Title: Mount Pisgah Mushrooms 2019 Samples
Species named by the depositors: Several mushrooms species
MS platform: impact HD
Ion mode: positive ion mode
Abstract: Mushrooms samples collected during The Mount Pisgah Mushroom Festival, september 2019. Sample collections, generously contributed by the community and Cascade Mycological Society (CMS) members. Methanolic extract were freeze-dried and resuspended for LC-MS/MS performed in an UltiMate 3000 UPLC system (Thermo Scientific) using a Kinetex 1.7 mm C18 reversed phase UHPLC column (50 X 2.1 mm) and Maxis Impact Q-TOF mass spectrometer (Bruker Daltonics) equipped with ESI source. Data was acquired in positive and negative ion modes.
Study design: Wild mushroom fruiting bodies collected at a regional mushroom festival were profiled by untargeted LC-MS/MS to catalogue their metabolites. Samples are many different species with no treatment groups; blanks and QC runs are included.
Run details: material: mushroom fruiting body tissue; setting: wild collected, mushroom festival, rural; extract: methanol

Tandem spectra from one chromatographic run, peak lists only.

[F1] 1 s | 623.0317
#;Mass;INTENSITY
1;331.9448;11
2;393.9636;18
3;413.9715;12
4;415.9666;13
5;455.9828;16
6;475.9900;19
7;477.9860;36
8;540.0043;87
9;558.0148;29
10;623.0316;100

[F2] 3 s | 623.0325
#;Mass;INTENSITY
1;393.9633;17
2;413.9685;10
3;415.9676;11
4;455.9823;15
5;475.9903;15
6;477.9850;32
7;540.0040;88
8;541.0063;10
9;558.0151;27
10;623.0314;100

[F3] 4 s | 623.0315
#;Mass;INTENSITY
1;331.9441;11
2;393.9632;19
3;413.9709;14
4;415.9671;11
5;455.9832;16
6;475.9893;16
7;477.9853;34
8;540.0029;93
9;558.0143;30
10;623.0307;100

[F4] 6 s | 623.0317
#;Mass;INTENSITY
1;331.9437;9
2;393.9630;18
3;413.9702;9
4;415.9672;10
5;455.9828;13
6;475.9897;17
7;477.9846;32
8;540.0042;81
9;558.0145;26
10;623.0313;100

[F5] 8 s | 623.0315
#;Mass;INTENSITY
1;393.9633;14
2;413.9691;8
3;415.9655;9
4;455.9821;15
5;475.9884;16
6;477.9853;28
7;540.0039;82
8;541.0083;8
9;558.0140;25
10;623.0316;100

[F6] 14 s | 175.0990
#;Mass;INTENSITY
1;70.0345;100
2;71.0377;3
3;97.0479;2
4;112.0625;5
5;116.0451;11
6;118.8938;2
7;130.0736;25
8;131.0778;4
9;158.0709;4
10;175.1005;7

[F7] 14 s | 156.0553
#;Mass;INTENSITY
1;68.0173;5
2;81.0159;17
3;82.0234;21
4;83.0313;54
5;93.0167;48
6;95.0327;62
7;96.0365;5
8;110.0450;100
9;111.0494;3
10;154.1112;4

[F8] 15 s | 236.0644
#;Mass;INTENSITY
1;86.0309;4
2;116.0808;3
3;118.0972;100
4;119.1001;10
5;148.9894;17
6;162.0215;33
7;164.0496;2
8;177.0455;14
9;182.0602;2
10;236.0650;3

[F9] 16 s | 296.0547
#;Mass;INTENSITY
1;86.0678;33
2;95.0332;4
3;104.0806;100
4;105.0836;5
5;117.9800;16
6;154.1125;6
7;161.9742;44
8;163.9729;6
9;236.9775;33
10;296.0555;11

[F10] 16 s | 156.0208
#;Mass;INTENSITY
1;82.0224;7
2;83.0312;33
3;93.0179;14
4;95.0330;100
5;96.0356;9
6;110.0453;63
7;111.0269;5
8;111.0470;5
9;154.1123;5
10;156.0238;4

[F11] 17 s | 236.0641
#;Mass;INTENSITY
1;116.0817;4
2;118.0976;100
3;119.1007;9
4;148.9889;17
5;162.0218;29
6;177.0466;16
7;236.0635;4

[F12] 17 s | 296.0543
#;Mass;INTENSITY
1;86.0674;24
2;94.9012;3
3;104.0804;100
4;105.0837;4
5;117.9798;13
6;161.9751;37
7;230.1220;3
8;236.9776;22
9;238.9768;3
10;296.0546;8
